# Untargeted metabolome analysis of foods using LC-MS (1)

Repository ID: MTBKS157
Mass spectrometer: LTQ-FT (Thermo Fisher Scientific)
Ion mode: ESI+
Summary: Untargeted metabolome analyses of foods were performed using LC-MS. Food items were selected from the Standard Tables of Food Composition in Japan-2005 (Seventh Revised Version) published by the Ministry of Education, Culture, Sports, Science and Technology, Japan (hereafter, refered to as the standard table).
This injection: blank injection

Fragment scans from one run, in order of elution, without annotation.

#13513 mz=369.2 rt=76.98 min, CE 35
(183.1,165)
(221.2,178)
(224.8,177)
(233.2,273)
(237.0,114)
(249.2,134)
(257.2,154)
(281.2,493)
(295.3,188)
(333.5,120)
(334.3,116)
(341.2,122)
(351.3,1000)
(363.9,125)

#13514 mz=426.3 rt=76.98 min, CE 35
(187.1,135)
(189.4,129)
(191.2,166)
(233.2,122)
(239.4,119)
(295.2,182)
(321.4,165)
(352.0,253)
(389.7,119)
(390.4,324)
(391.4,117)
(395.4,179)
(408.1,1000)
(410.7,143)

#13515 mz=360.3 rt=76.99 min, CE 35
(193.0,123)
(197.1,97)
(209.2,90)
(211.2,124)
(223.2,97)
(225.3,94)
(233.0,77)
(275.0,102)
(288.0,99)
(293.4,122)
(311.2,112)
(325.1,142)
(342.2,1000)
(343.2,159)

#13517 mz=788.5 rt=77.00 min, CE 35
(269.0,176)
(297.1,47)
(343.4,37)
(445.4,105)
(533.2,74)
(603.6,102)
(646.7,78)
(665.0,68)
(667.5,77)
(680.4,45)
(683.4,79)
(727.4,54)
(770.0,117)
(771.3,1000)

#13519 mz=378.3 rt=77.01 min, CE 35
(113.0,175)
(145.1,264)
(213.2,113)
(219.3,93)
(292.3,120)
(309.4,125)
(317.3,240)
(320.1,139)
(329.2,122)
(332.4,90)
(337.0,170)
(343.3,234)
(360.2,1000)
(361.1,477)

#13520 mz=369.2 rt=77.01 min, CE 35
(164.9,160)
(193.1,198)
(211.2,172)
(221.1,371)
(225.0,169)
(235.4,190)
(239.3,382)
(249.2,143)
(263.3,143)
(267.2,184)
(281.3,591)
(309.3,263)
(324.9,151)
(351.1,1000)

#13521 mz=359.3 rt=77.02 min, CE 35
(112.6,103)
(193.1,137)
(204.9,96)
(207.2,104)
(223.0,122)
(249.3,89)
(254.8,128)
(256.0,112)
(275.2,152)
(277.2,124)
(311.3,91)
(324.7,362)
(342.2,1000)
(343.1,423)

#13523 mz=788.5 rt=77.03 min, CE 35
(265.2,82)
(268.0,55)
(312.2,174)
(319.7,119)
(353.4,227)
(413.5,116)
(441.5,191)
(446.2,66)
(666.7,198)
(684.2,71)
(727.4,217)
(755.8,87)
(771.5,926)
(772.5,1000)

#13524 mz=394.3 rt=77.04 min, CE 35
(168.9,192)
(185.4,106)
(237.0,117)
(266.2,117)
(271.3,188)
(324.4,107)
(334.1,191)
(341.4,437)
(346.1,160)
(353.1,236)
(358.5,199)
(359.3,140)
(376.4,599)
(377.3,1000)

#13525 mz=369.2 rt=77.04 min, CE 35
(164.9,141)
(166.0,173)
(183.1,275)
(193.1,273)
(209.2,276)
(211.1,152)
(249.3,137)
(267.0,137)
(281.2,1000)
(309.1,257)
(325.2,163)
(327.2,328)
(346.8,170)
(351.4,986)

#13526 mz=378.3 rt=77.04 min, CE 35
(119.3,229)
(122.9,200)
(139.1,510)
(169.0,304)
(183.0,196)
(209.1,231)
(302.5,218)
(310.9,239)
(325.6,449)
(342.8,627)
(349.5,262)
(350.1,267)
(360.3,1000)
(361.1,586)

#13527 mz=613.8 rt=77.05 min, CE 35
(235.2,313)
(253.1,285)
(346.5,373)
(369.1,83)
(380.7,123)
(460.6,233)
(539.7,146)
(595.3,170)
(596.4,1000)

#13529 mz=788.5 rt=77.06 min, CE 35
(266.2,327)
(314.4,683)
(342.3,254)
(357.3,197)
(533.8,566)
(552.6,146)
(577.1,265)
(622.2,233)
(665.1,179)
(667.4,218)
(753.4,147)
(769.7,158)
(771.4,856)
(772.4,1000)

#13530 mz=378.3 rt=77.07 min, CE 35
(127.0,121)
(130.9,117)
(145.0,348)
(216.9,229)
(263.4,96)
(270.7,259)
(277.4,169)
(288.8,283)
(290.1,174)
(301.4,100)
(342.7,294)
(343.6,96)
(360.0,882)
(361.1,1000)

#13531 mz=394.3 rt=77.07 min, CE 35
(187.4,76)
(196.2,65)
(263.5,41)
(266.0,39)
(269.3,69)
(282.3,43)
(285.2,67)
(341.5,72)
(353.7,155)
(359.0,267)
(371.0,60)
(376.5,538)
(377.4,1000)
(385.7,103)

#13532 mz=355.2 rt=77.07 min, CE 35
(189.1,39)
(199.2,25)
(218.9,23)
(225.2,30)
(261.2,23)
(295.3,42)
(313.5,91)
(314.1,181)
(331.8,73)
(337.2,1000)
(338.2,27)

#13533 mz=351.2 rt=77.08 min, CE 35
(195.1,77)
(207.2,74)
(219.8,66)
(221.3,67)
(223.0,76)
(235.2,107)
(249.1,172)
(263.2,378)
(277.2,181)
(279.2,90)
(291.3,396)
(305.2,145)
(333.2,1000)
(342.4,89)

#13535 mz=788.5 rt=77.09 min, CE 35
(235.5,41)
(237.3,39)
(300.0,52)
(354.2,42)
(400.8,96)
(501.0,42)
(535.5,46)
(580.2,72)
(603.7,40)
(620.9,41)
(668.6,62)
(726.8,67)
(771.3,398)
(772.3,1000)

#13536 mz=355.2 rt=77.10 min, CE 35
(175.2,22)
(224.8,26)
(232.9,22)
(271.2,48)
(295.2,20)
(297.4,28)
(313.8,367)
(319.3,34)
(321.4,46)
(331.4,42)
(332.2,30)
(337.2,1000)

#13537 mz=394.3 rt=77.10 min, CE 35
(136.4,65)
(151.2,204)
(164.7,76)
(171.2,143)
(223.0,121)
(283.1,143)
(318.4,167)
(322.2,323)
(348.2,81)
(349.0,179)
(352.5,220)
(365.9,81)
(376.3,286)
(377.3,1000)

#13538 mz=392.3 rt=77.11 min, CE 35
(123.1,250)
(148.9,723)
(150.0,507)
(152.7,260)
(167.0,348)
(167.9,564)
(169.1,337)
(187.8,404)
(261.7,288)
(278.9,724)
(279.7,334)
(299.1,348)
(343.5,1000)
(375.2,202)

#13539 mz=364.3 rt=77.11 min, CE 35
(137.0,67)
(166.5,82)
(177.3,75)
(231.3,57)
(249.1,164)
(251.0,86)
(266.0,73)
(277.3,85)
(291.4,59)
(299.5,77)
(307.1,51)
(316.3,73)
(337.7,62)
(347.3,1000)

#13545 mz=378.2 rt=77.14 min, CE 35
(113.2,155)
(135.0,256)
(145.1,322)
(169.0,276)
(174.9,155)
(181.1,270)
(205.3,216)
(211.2,136)
(217.0,196)
(318.1,149)
(343.2,176)
(360.2,1000)
(361.0,845)
(369.5,152)

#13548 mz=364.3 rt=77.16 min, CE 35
(109.0,61)
(119.2,66)
(124.8,87)
(137.1,87)
(139.3,67)
(165.0,87)
(265.3,95)
(277.5,92)
(289.2,72)
(314.8,137)
(328.3,172)
(329.1,126)
(346.1,1000)
(347.1,265)

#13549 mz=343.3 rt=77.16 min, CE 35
(307.2,31)
(325.2,1000)

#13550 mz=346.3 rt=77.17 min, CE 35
(154.9,207)
(193.0,148)
(207.1,144)
(209.0,153)
(225.2,168)
(237.3,175)
(267.2,159)
(275.3,280)
(293.2,648)
(310.3,357)
(311.0,356)
(315.0,217)
(328.2,1000)
(328.9,690)

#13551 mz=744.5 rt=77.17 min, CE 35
(255.1,78)
(313.3,46)
(339.2,30)
(343.7,70)
(445.5,43)
(498.7,90)
(595.3,71)
(621.4,56)
(623.6,57)
(656.1,71)
(657.7,32)
(683.5,56)
(726.6,214)
(727.5,1000)

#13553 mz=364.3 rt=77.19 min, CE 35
(123.1,140)
(135.3,215)
(143.1,153)
(159.3,237)
(174.9,221)
(223.3,259)
(289.1,223)
(299.8,480)
(311.1,152)
(320.4,189)
(323.1,432)
(329.0,394)
(346.2,1000)
(347.0,145)

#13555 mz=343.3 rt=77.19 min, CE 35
(307.2,50)
(325.3,1000)

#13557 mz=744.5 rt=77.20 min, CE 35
(264.8,26)
(269.3,70)
(312.6,48)
(340.9,37)
(489.2,30)
(599.6,33)
(621.3,34)
(727.3,1000)
